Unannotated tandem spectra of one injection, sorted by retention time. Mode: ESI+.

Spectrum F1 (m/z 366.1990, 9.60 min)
94.043=253
112.116=494
119.090=621
151.148=241
153.065=241
211.150=460
213.171=299
221.154=287
246.106=471
249.185=368
255.094=1000
279.123=552
279.154=506
293.088=253
307.164=299
320.245=368
325.209=667
325.224=586

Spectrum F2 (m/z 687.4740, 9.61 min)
57.072=212
89.059=494
89.065=330
133.086=1000
141.163=260
175.087=185
177.109=260
177.119=377
229.224=247
274.256=219
284.807=185
349.130=192
461.229=178
469.180=301
480.331=178
547.348=178
612.204=226
630.195=212

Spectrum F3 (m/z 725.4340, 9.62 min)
169.129=578
186.919=534
371.159=556
371.175=667
393.144=1000
420.658=1000
499.931=534
549.197=756
554.295=556
617.794=556
644.911=644
663.156=667
679.401=556
679.419=578
680.230=623
680.306=667
702.849=600
704.886=778

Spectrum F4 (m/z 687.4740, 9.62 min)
89.056=196
89.069=247
97.104=234
133.086=1000
141.158=352
211.097=149
221.154=250
265.170=182
291.045=149
326.119=187
373.164=229
397.206=177
419.352=140
462.354=294
577.276=210
605.796=248
606.985=205
647.133=145

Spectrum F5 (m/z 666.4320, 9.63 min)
144.075=356
191.192=689
221.146=389
333.202=267
335.947=356
367.698=1000
388.306=400
391.113=756
466.134=400
481.686=289
515.540=278
538.233=333
541.293=311
544.990=322
568.278=378
568.418=311
602.274=289
603.293=289

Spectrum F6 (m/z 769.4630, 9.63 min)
238.127=10
281.265=22
356.943=14
389.867=10
400.037=10
416.902=9
427.095=11
455.102=12
468.158=13
528.117=9
535.083=10
573.017=11
646.360=9
649.829=9
710.321=10
755.776=10
761.477=11
769.473=1000

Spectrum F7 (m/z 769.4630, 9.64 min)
188.101=16
221.156=20
325.957=16
327.181=21
401.181=16
511.869=20
547.018=18
552.146=17
554.148=26
569.302=16
602.268=32
630.647=16
654.222=20
684.025=17
711.200=16
749.812=59
751.361=30
769.473=1000

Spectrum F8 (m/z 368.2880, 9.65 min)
138.128=222
152.140=135
159.119=129
166.158=180
166.167=148
179.114=151
186.032=113
193.131=119
211.054=110
222.220=438
223.217=116
250.212=1000
250.226=437
251.219=235
268.225=119
281.116=151
325.338=284
335.128=148

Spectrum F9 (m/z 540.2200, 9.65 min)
151.161=833
154.088=467
189.173=867
207.069=550
214.091=467
233.076=433
237.129=484
268.213=567
301.160=583
319.059=533
357.162=1000
359.120=450
417.128=600
417.771=500
423.180=600
455.175=450
460.308=633
495.212=417

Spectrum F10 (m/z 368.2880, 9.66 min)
83.089=315
97.069=210
107.084=150
138.132=264
149.139=204
150.132=124
152.136=175
153.144=153
166.163=194
176.148=134
177.058=162
222.228=497
232.209=153
250.220=1000
268.227=166
289.124=143
324.333=615
368.292=150

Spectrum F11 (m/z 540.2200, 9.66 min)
89.056=400
119.093=429
171.101=472
217.156=1000
252.176=386
268.135=800
271.980=457
286.148=500
315.105=429
370.325=829
403.458=657
418.177=386
452.060=515
459.385=414
504.255=400
522.414=786
528.908=472
530.448=472

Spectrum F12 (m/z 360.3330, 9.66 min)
91.055=616
268.300=1000
269.303=105

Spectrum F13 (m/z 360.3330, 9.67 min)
91.055=594
268.299=1000
269.303=119
269.312=70

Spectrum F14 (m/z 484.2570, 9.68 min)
58.041=323
89.062=711
111.086=364
124.081=586
139.914=364
144.014=283
233.161=1000
257.176=485
304.161=576
305.207=313
333.221=313
384.158=333
401.960=313
402.313=374
432.274=283
440.250=657
443.188=374
452.267=283

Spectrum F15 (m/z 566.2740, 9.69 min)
480.191=610
508.281=1000
508.314=833

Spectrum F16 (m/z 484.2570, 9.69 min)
89.064=1000
127.109=500
133.081=974
133.088=449
136.076=678
155.103=692
177.119=680
187.149=487
257.054=500
287.164=500
299.090=410
321.134=525
347.182=615
357.178=564
371.145=577
398.278=500
418.247=487
448.274=513

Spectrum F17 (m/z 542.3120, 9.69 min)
541.827=5
542.333=1000

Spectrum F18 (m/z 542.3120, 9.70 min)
542.333=1000

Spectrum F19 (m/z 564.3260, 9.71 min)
564.346=1000

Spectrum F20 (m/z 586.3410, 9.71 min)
133.090=1000

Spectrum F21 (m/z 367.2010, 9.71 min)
123.100=151
135.029=298
135.118=134
177.074=211
191.090=648
195.085=659
199.041=176
226.880=155
251.143=427
255.103=413
255.115=478
255.125=463
263.188=134
281.138=233
311.170=1000
319.199=216
327.262=125
350.247=172

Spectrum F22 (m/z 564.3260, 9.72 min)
564.346=1000

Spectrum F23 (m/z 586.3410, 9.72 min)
434.033=1000

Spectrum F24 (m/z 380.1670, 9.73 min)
180.001=412
195.112=476
197.058=349
204.184=539
207.073=603
210.101=381
225.047=407
250.191=349
279.103=381
281.107=397
283.091=896
293.174=381
294.195=1000
322.184=349
328.159=444
345.980=397
363.285=381
367.113=349

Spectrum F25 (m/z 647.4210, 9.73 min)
87.040=176
89.056=257
89.063=414
133.087=620
167.104=114
175.105=116
177.116=474
177.124=156
233.190=222
236.109=133
277.219=1000
277.232=237
380.192=95
397.247=97
616.351=146
616.375=92
625.340=195
647.426=111

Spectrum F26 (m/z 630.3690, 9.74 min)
630.309=6
630.384=1000

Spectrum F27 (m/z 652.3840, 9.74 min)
177.116=643
221.143=1000
618.229=671

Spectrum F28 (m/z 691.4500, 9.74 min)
87.041=99
121.066=238
131.069=130
133.087=1000
134.099=99
163.087=195
177.113=259
177.122=155
233.192=161
255.166=190
275.241=120
277.219=880
292.195=115
330.259=107
364.839=112
668.367=102
669.871=182
691.454=301

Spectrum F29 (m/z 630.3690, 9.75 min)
394.136=1000

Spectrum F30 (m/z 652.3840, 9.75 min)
346.653=1000
530.123=797
585.153=812
635.256=1000

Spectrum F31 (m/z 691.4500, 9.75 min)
89.059=382
121.061=183
131.070=146
133.089=1000
133.098=171
135.126=101
175.096=323
177.109=180
177.119=214
178.112=129
207.141=115
217.124=129
244.162=118
277.216=677
321.248=132
650.277=129
653.406=143
691.458=319

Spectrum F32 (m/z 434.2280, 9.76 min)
100.113=291
155.074=1000
171.066=291
174.114=358
189.075=271
202.993=319
214.120=416
245.120=271
250.184=368
258.162=455
269.064=291
296.168=339
311.237=319
331.169=271
334.244=358
375.270=349
388.288=649
394.161=610

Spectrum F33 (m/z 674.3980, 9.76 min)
133.083=846
133.098=962
300.158=692
512.358=673
566.289=654
592.982=1000

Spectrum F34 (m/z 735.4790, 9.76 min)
89.057=337
89.062=448
131.070=447
131.078=640
133.084=1000
133.090=261
149.088=233
175.110=282
177.106=286
177.117=701
219.124=159
233.191=159
277.220=787
292.192=152
319.235=148
541.385=195
704.343=434
720.065=137

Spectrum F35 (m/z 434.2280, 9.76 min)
83.090=592
139.075=592
151.076=755
162.114=510
196.142=592
200.105=898
263.175=755
265.881=1000
269.185=530
334.211=612
353.253=530
375.188=510
376.216=592
379.084=612
390.265=714
416.347=510
418.351=551
419.228=938

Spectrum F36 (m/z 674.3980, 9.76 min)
102.064=282
111.079=1000
133.089=456
199.120=320
247.100=262
299.805=359
454.093=379
456.265=320
478.022=320
487.144=311
524.914=272
530.910=340
568.606=398
574.372=427
614.373=388
629.207=272
657.437=699
657.471=311

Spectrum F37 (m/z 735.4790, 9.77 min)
89.062=256
117.093=101
131.076=131
133.086=465
133.098=273
177.118=119
209.134=135
277.215=112
278.224=189
321.233=100
321.249=116
353.219=162
515.422=160
598.329=116
619.091=108
623.379=103
642.399=127
735.478=1000

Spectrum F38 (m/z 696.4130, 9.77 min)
85.109=15
117.092=8
133.087=11
136.078=12
177.101=11
332.926=8
384.172=10
385.209=9
434.923=9
555.102=12
573.957=9
580.280=11
581.266=13
609.151=9
646.714=23
661.295=10
684.168=12
696.420=1000

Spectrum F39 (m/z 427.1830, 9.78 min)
120.999=590
123.039=410
138.108=590
207.178=426
210.089=738
213.245=492
219.118=721
223.115=410
239.186=410
258.117=607
291.206=557
364.097=459
371.166=787
381.280=459
385.022=475
387.185=607
392.323=1000
420.926=557

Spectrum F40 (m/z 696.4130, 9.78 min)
140.060=277
146.924=194
240.854=155
270.157=148
280.207=168
352.945=213
381.858=168
386.808=155
399.143=148
434.262=232
467.876=168
480.475=161
503.754=252
542.802=1000
567.870=155
577.151=187
655.027=265
692.269=355

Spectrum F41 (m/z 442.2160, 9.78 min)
89.061=896
100.113=604
124.060=521
124.080=479
133.084=1000
201.172=687
230.121=687
231.079=625
263.135=667
286.144=479
287.206=500
303.190=583
313.075=563
340.318=979
360.114=604
362.290=958
380.039=771
426.338=542

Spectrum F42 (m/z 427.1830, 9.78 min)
102.058=375
110.039=511
113.096=292
119.089=730
145.093=271
197.104=677
210.093=353
228.230=417
246.152=333
254.120=406
284.064=313
345.130=344
349.128=281
368.213=250
369.225=500
374.305=469
387.171=1000
392.326=552

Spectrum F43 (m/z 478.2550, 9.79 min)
121.072=707
422.226=1000
422.740=717

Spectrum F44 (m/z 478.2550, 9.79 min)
478.280=1000

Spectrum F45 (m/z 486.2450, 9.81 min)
80.951=357
100.113=400
107.088=400
135.122=471
136.093=371
213.172=600
278.227=829
287.132=600
293.268=357
331.183=357
351.158=1000
365.149=800
370.223=600
381.178=371
397.270=414
399.270=386
433.322=357
445.267=571

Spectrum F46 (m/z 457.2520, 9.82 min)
275.110=1000
276.112=85
374.148=61
399.278=102
399.290=113

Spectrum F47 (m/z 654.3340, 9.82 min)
112.114=215
120.042=243
134.101=542
161.120=252
227.203=1000
228.205=523
261.054=271
341.121=402
352.211=364
465.297=262
541.792=234
557.106=355
559.035=505
613.309=561
620.400=224
622.302=243
628.824=215
637.752=252

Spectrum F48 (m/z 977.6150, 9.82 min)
96.084=81
118.087=48
314.269=50
647.371=85
714.898=60
714.992=50
739.299=52
763.103=48
772.227=46
804.396=58
860.915=83
877.287=52
894.881=48
920.398=44
953.294=54
965.293=67
969.521=54
977.619=1000

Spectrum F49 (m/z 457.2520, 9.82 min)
275.112=1000
276.115=102
399.271=157

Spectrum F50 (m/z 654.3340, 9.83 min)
112.122=166
124.114=176
217.104=445
227.200=1000
261.121=264
284.150=124
319.098=450
352.199=166
389.171=140
398.261=238
412.077=176
440.740=321
442.661=145
524.696=119
556.174=135
571.973=124
637.359=197
643.935=724

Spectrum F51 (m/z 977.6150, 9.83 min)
303.994=50
403.201=45
432.244=45
488.986=59
639.330=65
655.372=68
731.944=45
747.141=68
806.081=54
859.428=54
869.897=90
873.052=56
885.482=115
888.898=52
901.109=72
936.974=153
955.862=162
977.604=1000

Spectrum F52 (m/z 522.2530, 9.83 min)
170.115=613
195.107=373
215.091=413
234.080=373
337.224=747
368.162=387
375.221=400
406.207=373
438.793=427
440.239=466
464.263=693
465.269=773
477.267=400
481.165=413
481.281=1000
481.307=480
481.335=466
482.277=373

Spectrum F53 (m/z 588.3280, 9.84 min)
109.047=432
127.073=1000
247.238=471
310.972=510
336.208=432
354.967=432
362.226=471
374.200=510
379.912=549
431.125=510
447.240=471
447.263=471
460.462=627
488.929=549
547.301=765
548.299=510
551.557=471
582.187=510

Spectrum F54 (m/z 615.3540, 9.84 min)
220.953=451
253.227=843
272.229=412
301.083=784
310.168=412
320.197=510
336.915=529
352.661=510
393.198=1000
410.332=490
445.204=725
489.099=686
499.265=588
520.780=490
597.323=431
597.935=706
603.885=549
610.342=529

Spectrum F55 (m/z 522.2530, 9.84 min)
129.066=860
149.021=496
149.027=735
210.091=540
223.137=620
231.048=540
242.002=780
243.942=640
247.063=580
268.700=500
301.127=920
321.098=520
355.305=680
441.825=840
464.259=1000
478.274=520
482.333=700
482.358=600

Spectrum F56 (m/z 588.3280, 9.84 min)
173.092=595
226.114=524
284.101=667
291.223=762
425.263=595
443.348=524
460.683=1000
475.821=643
490.256=572
506.203=714
512.230=619
514.901=572
518.257=595
549.305=762
566.829=667
566.978=619
571.395=548
573.324=690

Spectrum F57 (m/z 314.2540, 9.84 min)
85.073=957
95.086=357
103.036=586
111.084=357
131.091=371
159.120=1000
197.133=386
200.149=472
214.129=472
215.173=357
217.109=443
218.141=472
228.175=786
232.940=528
245.218=400
256.208=343
286.996=357
296.242=429

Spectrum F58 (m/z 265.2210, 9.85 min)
94.071=286
95.086=410
97.100=286
109.102=488
114.095=583
137.134=381
142.127=405
151.156=286
163.035=298
166.124=310
182.103=560
184.038=500
184.168=1000
195.103=417
208.025=369
209.022=298
237.138=286
250.063=821

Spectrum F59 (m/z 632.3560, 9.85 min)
131.084=1000
137.960=481
146.062=444
147.103=666
158.096=833
303.091=426
304.777=1000
350.251=740
368.161=537
452.258=666
456.256=703
490.397=592
505.238=666
530.526=463
552.375=463
576.293=518
596.363=518
614.256=611

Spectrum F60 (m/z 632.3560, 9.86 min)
102.068=370
133.095=370
263.129=493
311.102=438
316.152=383
333.688=342
394.201=1000
425.786=534
485.159=356
531.864=589
532.981=342
539.286=342
541.192=534
579.742=479
587.271=356
593.248=370
615.324=370
621.339=452

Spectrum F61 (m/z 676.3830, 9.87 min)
89.062=38
283.228=44
292.194=40
292.205=40
343.213=37
420.190=46
429.375=46
443.165=92
471.228=58
497.167=46
507.883=86
511.301=81
520.230=38
545.306=40
561.663=40
619.390=47
654.702=43
676.390=1000

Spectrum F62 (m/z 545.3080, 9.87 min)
133.085=297
138.903=198
159.082=355
210.114=256
218.110=1000
297.138=264
363.173=273
397.209=512
407.209=339
420.194=388
424.109=231
441.740=289
460.259=388
487.333=611
490.170=752
496.308=273
510.288=297
528.639=339

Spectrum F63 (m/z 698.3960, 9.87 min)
199.100=92
227.197=957
227.212=1000
371.182=131
391.193=145
402.210=138
417.060=167
417.167=92
419.247=273
443.230=99
467.299=149
497.243=92
510.409=117
615.314=128
676.877=106
678.781=99
681.133=160
684.724=124

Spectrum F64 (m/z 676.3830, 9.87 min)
80.061=500
112.111=544
120.049=783
140.074=696
176.099=522
299.048=587
310.106=653
349.072=500
423.188=653
434.216=630
530.800=565
531.176=522
576.357=1000
577.956=826
612.336=761
632.186=761
640.372=718
664.117=565

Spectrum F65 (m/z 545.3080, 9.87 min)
128.077=642
138.015=321
145.057=741
161.139=1000
166.058=543
261.080=370
363.167=536
377.161=370
393.211=321
400.699=407
407.093=321
422.728=407
423.107=802
463.761=667
464.154=444
504.302=827
521.272=395
527.367=321

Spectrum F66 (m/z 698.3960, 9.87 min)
125.062=52
133.091=99
177.118=59
200.136=47
218.231=45
227.199=1000
228.204=71
345.233=47
391.180=51
402.197=70
421.275=75
479.065=61
533.358=117
549.260=54
592.592=63
652.976=47
681.450=70
698.403=410

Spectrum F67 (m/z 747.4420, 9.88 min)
89.062=7
190.083=10
239.136=9
326.815=7
362.852=11
370.145=7
371.161=17
400.217=8
478.733=8
554.764=8
557.239=9
660.307=10
677.758=9
698.507=22
717.444=21
718.235=13
735.887=7
747.450=1000

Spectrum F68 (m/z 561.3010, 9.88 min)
203.063=447
261.117=554
291.160=1000
292.198=500
333.197=411
337.235=500
371.135=375
383.179=786
386.249=447
422.222=875
430.378=429
466.730=447
483.145=375
506.786=393
520.134=411
532.211=429
534.288=411
545.469=893

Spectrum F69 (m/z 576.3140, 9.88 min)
133.092=722
207.066=778
276.214=458
371.173=1000
371.266=333
389.220=819
415.073=458
428.500=403
430.293=347
469.326=417
491.271=417
492.937=375
522.272=417
526.843=361
534.777=375
536.289=361
540.303=347
559.399=542

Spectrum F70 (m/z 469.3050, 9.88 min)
161.094=202
175.137=196
179.104=215
189.167=1000
216.042=300
217.154=235
228.188=254
233.148=287
235.179=228
245.177=404
254.975=326
272.258=274
293.195=274
371.164=371
383.050=326
405.311=254
423.331=326
452.326=267

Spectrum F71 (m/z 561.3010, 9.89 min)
81.031=390
91.051=457
151.111=491
161.058=373
233.204=424
283.227=356
296.208=407
349.104=407
357.235=915
367.225=390
389.173=407
419.173=475
431.120=627
437.278=441
473.351=457
517.274=457
521.286=1000
544.317=407

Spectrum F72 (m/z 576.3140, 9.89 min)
159.119=467
196.880=467
238.083=1000
243.095=467
249.086=578
263.122=644
277.205=689
324.325=489
351.171=667
365.323=578
404.093=733
404.233=711
417.117=556
436.339=489
496.990=556
532.572=556
541.297=578
541.417=533

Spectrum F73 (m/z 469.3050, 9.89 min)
109.064=472
147.118=556
171.128=367
179.004=294
192.924=493
200.207=346
203.112=346
233.152=525
294.323=640
306.200=409
309.156=346
313.169=367
321.184=399
327.137=493
336.165=430
344.239=462
423.316=1000
423.332=910

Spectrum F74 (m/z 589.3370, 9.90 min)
101.062=414
166.092=373
203.914=360
259.177=1000
282.187=614
293.194=373
323.186=360
347.165=387
350.251=440
391.219=360
420.144=414
425.204=400
437.245=373
462.886=427
465.078=400
494.255=347
531.232=373
549.320=1000

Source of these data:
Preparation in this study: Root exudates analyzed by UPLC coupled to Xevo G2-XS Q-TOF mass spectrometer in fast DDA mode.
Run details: run type: pooled QC
Dataset: CoverCrop RootExudates LCMS/MS DDA
Keywords: cover crops
